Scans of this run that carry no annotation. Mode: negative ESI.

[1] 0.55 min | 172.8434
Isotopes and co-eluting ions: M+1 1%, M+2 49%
**Tall** 172.844
**Medium** 128.894	134.045

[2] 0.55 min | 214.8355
**Tall** 172.843	170.845

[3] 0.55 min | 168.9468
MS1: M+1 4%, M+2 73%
**Tall** 168.948	108.978

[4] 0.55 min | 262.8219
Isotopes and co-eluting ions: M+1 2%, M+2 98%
**Tall** 126.905
**Medium** 218.832
**Short** 220.830

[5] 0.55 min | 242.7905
**Tall** 242.791	240.792
**Medium** 159.016	126.905
**Short** 123.063	172.842	122.062	149.073	162.919	196.848	180.957	198.842	196.912	129.043

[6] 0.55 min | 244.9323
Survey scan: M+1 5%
**Tall** 126.905
**Medium** 162.984

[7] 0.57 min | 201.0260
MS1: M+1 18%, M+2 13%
**Tall** 157.037
**Medium** 113.046
**Short** 141.005

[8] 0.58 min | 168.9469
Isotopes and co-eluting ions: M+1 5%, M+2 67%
**Tall** 168.947

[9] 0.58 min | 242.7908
**Tall** 242.792	149.071
**Medium** 161.010	150.076	110.023

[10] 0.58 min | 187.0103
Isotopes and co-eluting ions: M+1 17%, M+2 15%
**Tall** 143.020	159.014	141.004
**Medium** 100.035

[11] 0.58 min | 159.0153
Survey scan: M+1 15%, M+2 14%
**Tall** 115.024

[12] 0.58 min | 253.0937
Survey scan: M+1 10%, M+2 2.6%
**Tall** 160.034

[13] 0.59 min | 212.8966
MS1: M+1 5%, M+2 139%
**Tall** 170.846

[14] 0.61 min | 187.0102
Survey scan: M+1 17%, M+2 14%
**Tall** 143.021	141.005
**Medium** 159.016	115.027

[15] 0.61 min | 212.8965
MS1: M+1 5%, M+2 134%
**Tall** 170.847
**Medium** 175.985

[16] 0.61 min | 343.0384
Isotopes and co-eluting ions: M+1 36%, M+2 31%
**Tall** 201.026
**Medium** 202.028	157.036
**Short** 158.038

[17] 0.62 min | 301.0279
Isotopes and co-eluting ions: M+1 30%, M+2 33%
**Tall** 159.016
**Medium** 201.024	182.825	202.026	116.029	118.002

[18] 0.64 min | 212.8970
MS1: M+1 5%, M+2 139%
**Tall** 170.845
**Medium** 126.906

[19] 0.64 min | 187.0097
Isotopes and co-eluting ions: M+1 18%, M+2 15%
**Tall** 143.020
**Medium** 126.907

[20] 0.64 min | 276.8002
**Tall** 126.905	276.802

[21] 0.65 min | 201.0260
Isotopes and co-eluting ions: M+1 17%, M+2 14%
**Tall** 157.037	113.046
**Medium** 114.048	158.038

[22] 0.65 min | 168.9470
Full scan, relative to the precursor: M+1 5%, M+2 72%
**Tall** 168.945

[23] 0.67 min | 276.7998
**Tall** 126.905	276.801

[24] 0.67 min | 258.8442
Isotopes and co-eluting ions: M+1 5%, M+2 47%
**Tall** 159.016

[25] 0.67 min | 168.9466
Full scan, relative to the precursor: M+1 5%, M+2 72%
**Tall** 168.948

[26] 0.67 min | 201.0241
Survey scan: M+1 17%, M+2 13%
**Tall** 157.036
**Medium** 113.046

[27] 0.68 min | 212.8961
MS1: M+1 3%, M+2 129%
**Tall** 170.844
**Medium** 193.952

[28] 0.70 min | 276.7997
**Tall** 126.905	276.800

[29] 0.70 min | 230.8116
**Tall** 126.904
**Medium** 230.812

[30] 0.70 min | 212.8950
**Tall** 170.849

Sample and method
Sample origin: Asparagopsis taxiformis
Acquired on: Bruker timsTOF
Time: Fall
Extract: crude extract
Sampling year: 2022
Material: gametophyte thalli
Sample: site: Bat galim
Title: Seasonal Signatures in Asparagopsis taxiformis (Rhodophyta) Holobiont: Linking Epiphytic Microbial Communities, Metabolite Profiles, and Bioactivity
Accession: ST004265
